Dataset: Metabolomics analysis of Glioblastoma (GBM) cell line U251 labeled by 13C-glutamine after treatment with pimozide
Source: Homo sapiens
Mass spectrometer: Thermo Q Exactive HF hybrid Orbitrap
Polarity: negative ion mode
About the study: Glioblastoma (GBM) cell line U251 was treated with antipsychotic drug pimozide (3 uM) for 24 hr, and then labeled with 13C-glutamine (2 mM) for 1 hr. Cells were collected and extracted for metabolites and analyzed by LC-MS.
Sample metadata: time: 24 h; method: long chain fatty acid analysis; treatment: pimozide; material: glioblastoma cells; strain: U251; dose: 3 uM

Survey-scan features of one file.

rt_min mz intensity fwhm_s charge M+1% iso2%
9.75 523.312 2.0e5 3 1 22 -
9.75 509.298 1.7e5 3 1 21 -
9.76 315.197 1.9e5 3 - - -
9.76 555.284 1.9e5 4 - - -
9.76 242.185 1.6e5 4 - - -
9.76 729.448 1.1e5 2 - - -
9.77 441.110 1.1e5 3 - - -
9.77 572.357 2.2e5 3 1 32 -
9.77 586.374 1.8e5 3 - - -
9.77 239.165 9.1e4 3 - - -
9.78 313.238 1.0e5 7 - - -
9.78 216.854 3.6e5 5 - - -
9.78 267.195 2.3e5 7 1 14 -
9.78 762.413 1.7e5 3 - - -
9.78 782.392 1.4e5 3 - - -
9.78 482.252 1.6e5 4 - - -
9.78 359.167 1.4e5 7 - - -
9.79 363.123 1.1e5 3 - - -
9.79 516.235 2.9e5 5 1 28 -
9.79 573.181 1.1e5 2 - - -
9.79 497.260 9.0e4 3 - - -
9.79 371.245 2.1e5 2 1 14 -
9.79 379.216 1.6e5 3 - - -
9.79 594.179 2.6e5 3 1 34 -
9.80 557.274 2.2e5 3 - - -
9.80 423.269 1.1e5 2 - - -
9.81 313.181 5.8e5 4 1 23 -
9.81 496.258 5.6e5 4 - - -
9.81 488.178 1.9e5 3 - - -
9.81 518.253 1.9e5 6 1 22 -
9.81 637.261 1.4e5 4 - - -
9.81 671.387 1.1e5 2 - - -
9.81 481.248 1.1e5 3 - - -
9.81 657.371 9.8e4 2 - - -
9.82 478.293 2.2e5 3 - - -
9.82 620.319 2.1e5 3 1 40 -
9.82 528.285 1.0e5 3 - - -
9.82 610.246 3.0e5 3 1 40 -
9.82 670.202 1.9e5 4 - - -
9.82 606.303 1.3e5 2 - - -
9.82 770.500 9.5e4 2 - - -
9.82 535.315 4.6e5 3 1 31 -
9.82 745.397 1.8e5 3 - - -
9.83 582.342 1.3e5 3 - - -
9.83 579.168 1.9e5 3 - - -
9.83 634.335 1.1e5 3 - - -
9.83 562.315 1.1e5 5 - - -
9.83 669.199 4.5e5 4 - - -
9.83 651.277 1.8e5 5 - - -
9.83 576.331 9.8e4 4 - - -
9.84 327.218 1.3e5 11 - - -
9.84 594.277 1.0e5 4 - - -
9.84 618.278 1.5e5 5 - - -
9.85 455.014 9.2e4 33 - - -
9.85 665.407 1.6e5 3 1 35 -
9.85 716.420 1.2e5 2 1 26 -
9.85 399.251 5.0e5 3 1 25 -
9.85 617.274 4.6e5 5 - - -
9.85 319.195 2.6e5 4 - - -
9.85 281.176 1.3e5 4 - - -
9.86 431.097 6.7e5 4 1 26 -
9.86 555.286 9.0e4 2 - - -
9.86 438.264 1.5e5 2 1 19 -
9.87 350.125 1.3e5 5 - - -
9.87 407.328 4.1e5 3 1 25 -
9.87 334.206 4.7e5 4 - - -
9.87 405.066 1.6e5 4 - - -
9.88 523.263 8.9e4 3 - - -
9.88 629.352 1.9e5 4 1 41 -
9.88 269.212 4.4e5 4 - - -
9.89 237.150 4.6e5 4 1 14 -
9.89 344.244 1.3e5 3 - - -
9.89 614.371 1.8e5 3 1 31 -
9.89 283.191 1.7e5 4 1 24 -
9.89 760.473 1.7e5 2 1 15 -
9.89 628.385 1.6e5 3 - - -
9.89 412.281 1.5e5 2 - - -
9.89 528.284 1.0e5 3 - - -
9.89 311.223 9.9e4 7 - - -
9.90 430.084 6.4e5 5 - - -
9.90 611.248 1.4e5 3 - - -
9.90 621.323 1.0e5 3 - - -
9.90 770.501 9.2e4 2 - - -
9.90 298.275 8.9e4 3 - - -
9.90 535.316 3.5e5 3 1 29 -
9.90 478.294 2.3e5 3 1 29 -
9.90 358.261 9.5e4 3 - - -
9.91 610.246 3.3e5 3 - - -
9.91 606.303 1.5e5 3 1 36 -
9.91 634.335 1.2e5 3 1 34 -
9.91 241.181 3.3e5 4 - - -
9.91 711.383 3.0e5 3 1 38 -
9.91 620.319 2.5e5 3 - - -
9.91 697.367 2.3e5 3 - - -
9.91 335.187 1.1e5 13 - - -
9.92 413.265 1.4e5 3 1 17 -
9.92 542.333 1.5e5 3 - - -
9.92 456.333 5.4e5 3 1 28 -
9.92 662.468 1.5e5 3 1 43 -
9.92 524.320 9.8e4 3 - - -
9.92 746.466 2.9e5 3 1 41 16
9.92 610.144 1.6e5 3 - - -
9.92 396.312 1.5e5 3 1 30 -
9.93 523.315 1.2e5 2 - - -
9.93 455.241 5.2e5 3 1 23 20
9.93 408.259 2.3e5 3 - - -
9.93 598.245 1.2e5 3 1 38 -
9.93 299.223 1.0e5 4 - - -
9.93 609.138 4.3e5 3 - - -
9.93 608.318 1.0e5 3 - - -
9.95 378.278 9.5e4 3 - - -
9.95 329.233 1.1e5 6 - - -
9.95 385.307 1.1e5 3 - - -
9.97 651.278 1.5e5 3 1 30 -
9.97 637.257 1.3e5 3 1 33 -
9.98 669.199 1.7e5 3 - - -
9.98 381.229 1.1e5 4 - - -
9.98 476.279 2.9e5 3 1 27 -
9.98 559.255 1.1e5 3 1 33 -
9.98 573.272 1.1e5 3 1 29 -
9.98 582.342 1.6e5 4 1 35 -
9.98 596.358 1.1e5 4 1 36 -
9.99 355.195 1.7e5 4 - - -
9.99 595.280 1.1e5 3 - - -
9.99 601.323 1.0e5 4 1 37 -
9.99 460.221 1.0e5 7 1 35 -
10.00 594.277 4.2e5 3 - - -
10.00 282.208 9.3e4 3 - - -
10.00 279.162 1.1e5 4 - - -
10.01 518.253 9.8e4 9 - - -
10.01 516.234 4.2e5 5 1 24 -
10.01 197.119 4.0e5 4 - - -
10.01 395.328 1.1e5 3 - - -
10.01 555.309 8.7e4 4 1 43 -
10.01 594.179 1.9e5 5 1 37 16
10.02 285.207 1.3e5 4 - - -
10.03 408.258 1.7e5 3 1 34 -
10.03 524.336 1.8e5 3 1 28 -
10.03 597.306 5.6e5 3 1 30 7
10.03 489.348 1.0e5 3 - - -
10.03 418.308 8.9e4 2 - - -
10.03 538.353 8.9e4 3 1 34 -
10.04 482.253 3.0e5 4 - - -
10.05 220.961 8.7e4 28 - - -
10.05 374.140 1.3e5 4 1 26 -
10.05 637.260 1.0e5 4 - - -
10.06 450.263 2.3e5 3 1 25 -
10.06 476.315 1.4e5 3 - - -
10.06 490.329 1.1e5 3 - - -
10.07 509.298 4.8e5 3 1 29 7
10.07 523.313 4.8e5 3 - - -
10.07 385.272 2.7e5 3 1 23 -
10.07 297.207 1.6e5 4 1 21 -
10.07 431.328 5.0e5 3 1 29 -
10.07 253.181 3.2e5 4 1 17 -
10.07 557.274 1.4e5 3 1 28 -
10.07 265.180 8.9e4 3 - - -
10.08 617.274 1.1e5 8 1 35 -
10.08 508.269 1.1e5 5 - - -
10.08 283.192 2.0e5 6 1 19 -
10.08 332.245 1.4e5 3 - - -
10.08 346.260 1.8e5 3 1 19 -
10.10 273.092 5.6e5 4 1 23 -
10.10 422.268 3.1e5 3 1 25 -
10.10 542.346 1.0e5 3 1 36 -
10.11 553.368 1.2e5 2 1 36 -
10.11 474.880 1.9e5 4 - - -
10.11 625.135 4.5e5 3 1 45 13
10.11 542.251 1.2e5 6 1 29 -
10.11 472.883 1.0e5 4 - - -
10.12 197.155 2.3e5 6 - - -
10.12 567.381 1.7e5 3 1 29 -
10.12 476.877 1.6e5 4 - - -
10.12 269.212 7.0e5 5 1 17 -
10.12 430.871 1.8e5 4 - - -
10.12 455.329 1.6e5 3 - - -
10.12 339.218 1.5e5 8 1 21 -
10.12 426.877 1.2e5 4 - - -
10.12 610.247 1.1e5 3 1 36 -
10.12 283.228 1.1e5 4 - - -
10.12 428.874 2.4e5 4 - - -
10.12 337.203 1.1e5 6 - - -
10.12 229.181 2.2e5 4 1 14 -
10.12 464.279 1.9e5 3 1 25 -
10.13 321.174 2.1e5 4 - - -
10.13 582.342 1.4e5 4 1 36 -
10.13 434.268 1.9e5 4 1 25 -
10.14 597.300 5.6e5 5 1 27 -
10.14 526.257 8.6e4 3 - - -
10.15 510.320 5.4e5 3 1 27 -
10.15 524.336 4.4e5 3 1 30 -
10.15 600.204 2.3e5 3 1 40 14
10.15 555.294 1.4e5 3 1 25 -
10.16 568.267 2.3e5 3 - - -
10.16 582.282 1.8e5 3 - - -
10.16 447.300 4.0e5 3 1 26 -
10.16 340.250 1.4e5 19 - - -
10.17 390.171 1.5e5 5 1 25 -
10.17 579.168 1.0e5 3 - - -
10.18 257.213 1.4e5 4 - - -
10.18 354.265 1.4e5 20 - - -
10.18 695.216 1.3e5 3 1 44 -
10.18 677.294 1.3e5 3 - - -
10.18 663.276 9.9e4 3 - - -
10.19 566.347 5.5e5 3 1 35 8
10.19 275.167 1.0e5 5 - - -
10.19 453.228 1.4e5 4 - - -
10.19 388.156 1.2e5 3 - - -
10.19 592.269 1.1e5 3 - - -
10.19 407.302 1.0e5 3 - - -
10.20 624.206 1.3e5 3 1 39 -
10.20 283.155 9.3e4 6 - - -
10.20 467.243 1.2e5 4 - - -
10.20 606.282 9.7e4 3 - - -
10.21 607.285 1.2e5 3 1 31 -
10.21 585.330 1.2e5 3 - - -
10.21 670.335 1.2e5 3 1 42 -
10.21 468.274 1.8e5 3 - - -
10.21 660.262 1.5e5 3 1 44 -
10.22 299.147 4.1e5 5 1 20 -
10.22 365.141 2.1e5 5 1 25 -
10.22 397.078 1.6e5 4 1 28 -
10.22 390.322 1.1e5 3 - - -
10.22 283.192 1.5e5 4 - - -
10.23 376.271 9.6e4 3 - - -
10.24 524.334 2.2e5 3 1 27 -
10.24 183.176 9.5e4 3 - - -
10.24 257.176 1.3e5 4 - - -
10.24 522.320 1.1e5 3 1 31 -
10.24 529.258 1.1e5 3 - - -
10.24 547.312 9.1e4 3 - - -
10.25 295.155 1.6e5 6 - - -
10.25 533.297 1.0e5 3 - - -
10.25 530.252 1.0e5 3 - - -
10.25 626.348 6.6e5 3 1 36 8
10.25 505.258 1.8e5 3 - - -
10.25 485.272 1.3e5 3 1 24 -
10.26 434.268 1.3e5 7 - - -
10.26 568.372 1.0e5 3 1 41 -
10.26 512.336 1.5e5 3 - - -
10.26 526.351 1.1e5 3 1 34 -
10.27 554.347 1.3e5 3 1 28 -
10.27 345.187 1.8e5 4 - - -
10.27 540.331 1.7e5 3 1 32 -
10.27 475.343 1.0e5 7 1 32 -
10.28 566.310 1.0e5 2 1 37 -
10.28 580.322 8.7e4 2 - - -
10.29 501.211 2.4e5 3 1 31 -
10.29 325.239 1.7e5 5 1 22 -
10.29 496.412 1.2e5 3 1 31 -
10.29 270.216 2.6e5 4 - - -
10.29 348.222 2.1e5 5 1 20 -
10.30 571.287 3.1e5 3 1 26 -
10.31 314.234 9.9e4 3 - - -
10.31 299.202 1.3e5 3 - - -
10.31 360.157 9.5e4 3 - - -
10.31 561.331 1.3e5 5 - - -
10.31 554.306 9.9e4 2 - - -
10.31 314.083 9.2e4 4 - - -
10.32 404.211 3.8e5 3 1 29 14
10.32 617.275 1.6e5 4 1 53 -
10.32 597.010 9.1e4 25 - - -
10.32 241.072 2.1e5 17 - - -
10.32 636.260 1.1e5 5 - - -
10.32 449.284 1.0e5 3 - - -
10.33 701.294 4.9e5 4 1 33 7
10.33 241.181 1.5e5 5 - - -
10.33 668.194 1.1e5 3 - - -
10.33 404.151 1.1e5 4 - - -
10.33 687.278 3.4e5 4 - - -
10.33 590.250 2.3e5 4 1 29 -
10.33 319.195 1.4e5 3 - - -
10.33 552.204 1.2e5 3 - - -
10.33 197.155 5.9e5 4 1 16 -
10.33 601.031 1.2e5 49 - - -
10.33 583.043 1.0e5 33 - - -
10.34 247.171 2.6e5 28 1 21 -
10.34 321.210 1.2e5 3 - - -
10.34 497.342 9.9e4 2 - - -
10.34 558.283 9.9e4 3 - - -
10.34 688.281 1.2e5 4 - - -
10.34 324.190 1.4e5 12 - - -
10.34 499.165 1.1e5 7 - - -
10.34 697.403 9.8e4 3 1 47 -
10.34 450.262 2.2e5 3 1 24 -
10.34 273.234 1.5e5 3 - - -
10.35 496.339 2.7e5 3 - - -
10.35 422.268 4.2e5 3 1 23 -
10.35 367.176 9.2e4 4 - - -
10.36 510.320 1.4e5 6 1 33 -
10.36 524.333 1.2e5 4 1 35 -
10.36 323.187 7.0e5 11 - - -
10.36 580.356 2.0e5 5 - - -
10.37 549.327 3.3e5 3 1 30 -
10.37 477.246 2.1e5 4 - - -
10.37 199.171 1.1e5 4 - - -
10.37 535.313 3.1e5 3 1 30 -
10.37 375.142 2.1e5 4 - - -
10.38 608.319 2.7e5 4 - - -
10.38 772.516 9.0e4 1 - - -
10.38 581.020 8.8e4 2 - - -
10.38 622.338 5.1e5 4 1 37 -
10.38 584.358 3.0e5 4 1 35 -
10.38 636.350 3.0e5 4 - - -
10.38 505.258 2.8e5 3 1 30 -
10.38 530.302 2.4e5 4 1 30 -
10.38 619.021 1.5e5 11 - - -
10.38 743.916 1.4e5 3 2 60 -
10.38 587.012 1.1e5 45 - - -
10.38 551.034 1.1e5 33 - - -
10.39 495.746 4.2e5 3 1 24 -
10.39 544.343 1.4e5 3 - - -
10.39 539.337 1.2e5 2 - - -
10.39 557.319 1.1e5 4 - - -
10.39 385.260 9.5e4 4 - - -
10.39 521.108 2.4e5 4 - - -
10.39 743.414 1.7e5 2 - - -
10.39 532.302 1.0e5 3 - - -
10.39 637.353 9.9e4 3 - - -
10.40 443.349 4.2e5 3 1 24 -
10.40 457.366 3.6e5 3 1 34 -
10.40 267.008 8.9e4 34 - - -
10.41 451.246 1.6e5 4 - - -
10.41 499.276 1.3e5 4 - - -
10.41 283.228 1.3e5 12 - - -
10.41 478.253 1.0e5 4 - - -
10.41 600.205 1.8e5 3 - - -
10.41 464.279 5.6e5 3 1 25 -
10.41 582.284 2.7e5 3 - - -
10.41 313.239 1.6e5 6 - - -
10.41 417.196 1.3e5 3 1 20 -
10.41 313.165 1.1e5 5 - - -
10.41 637.010 9.0e4 3 - - -
10.42 597.196 9.1e4 3 - - -
10.42 448.248 8.8e4 4 - - -
10.42 624.207 1.7e5 2 1 39 -
10.42 339.184 9.5e4 4 - - -
10.42 598.374 1.0e5 3 - - -
10.43 592.265 1.2e5 2 1 53 -
10.43 606.283 1.1e5 3 - - -
10.43 518.250 4.4e5 4 1 26 -
10.43 404.212 2.8e5 4 1 27 -
10.43 596.197 2.5e5 3 - - -
10.43 483.263 8.9e4 3 - - -
10.44 477.358 1.2e5 3 1 23 -
10.44 469.257 9.9e4 4 - - -
10.45 522.276 1.6e5 9 - - -
10.45 281.176 1.3e5 5 - - -
10.45 656.318 9.3e4 2 1 26 -
10.45 585.331 2.2e5 3 1 36 -
10.45 660.263 2.1e5 3 1 42 -
10.45 670.334 1.8e5 3 1 34 -
10.45 528.310 1.2e5 2 - - -
10.46 637.303 1.0e5 3 1 23 -
10.46 441.150 9.8e4 3 1 21 -
10.46 246.150 4.0e5 3 1 19 -
10.46 311.223 2.2e5 4 1 21 -
10.46 244.200 1.8e5 3 - - -
10.47 518.321 1.1e5 3 1 33 -
10.47 671.216 1.4e5 4 - - -
10.47 549.330 1.3e5 3 1 36 -
10.47 385.260 1.1e5 4 - - -
10.47 653.294 1.1e5 4 1 34 -
10.48 624.261 1.0e5 3 1 46 -
10.48 639.277 8.9e4 4 - - -
10.48 434.268 8.9e4 4 - - -
10.49 476.279 5.6e5 4 1 26 -
10.49 529.258 1.4e5 4 - - -
10.50 596.403 4.6e5 3 1 36 -
10.50 535.363 1.1e5 4 - - -
10.50 503.217 4.0e5 3 - - -
10.50 474.200 1.5e5 3 - - -
10.50 542.252 1.2e5 8 1 30 -
10.50 619.147 1.2e5 3 1 41 -
10.50 521.342 9.7e4 4 - - -
10.50 449.149 9.3e4 3 - - -
10.50 569.199 1.6e5 3 - - -
10.50 547.216 1.2e5 3 - - -
10.51 323.169 1.4e5 7 1 24 -
10.52 505.258 2.7e5 4 - - -
10.52 295.228 2.4e5 4 1 20 -
10.52 197.155 2.4e5 4 - - -
10.52 501.280 1.5e5 2 - - -
10.52 519.150 1.1e5 10 - - -
10.52 321.174 6.6e5 3 - - -
10.52 510.282 3.7e5 5 1 25 -
10.52 337.238 1.2e5 4 - - -
10.53 322.178 1.1e5 3 - - -
10.53 437.313 1.1e5 3 - - -
10.53 423.298 1.0e5 3 - - -
10.53 433.344 1.6e5 3 1 30 -
10.53 299.223 3.3e5 3 1 18 -
10.53 586.374 1.1e5 2 - - -
10.54 663.275 1.3e5 3 1 28 -
10.54 580.355 9.2e4 5 - - -
10.54 713.399 4.4e5 3 1 36 11
10.54 591.350 4.1e5 3 - - -
10.54 275.166 2.8e5 13 - - -
10.54 677.294 1.4e5 5 - - -
10.54 700.385 1.3e5 2 - - -
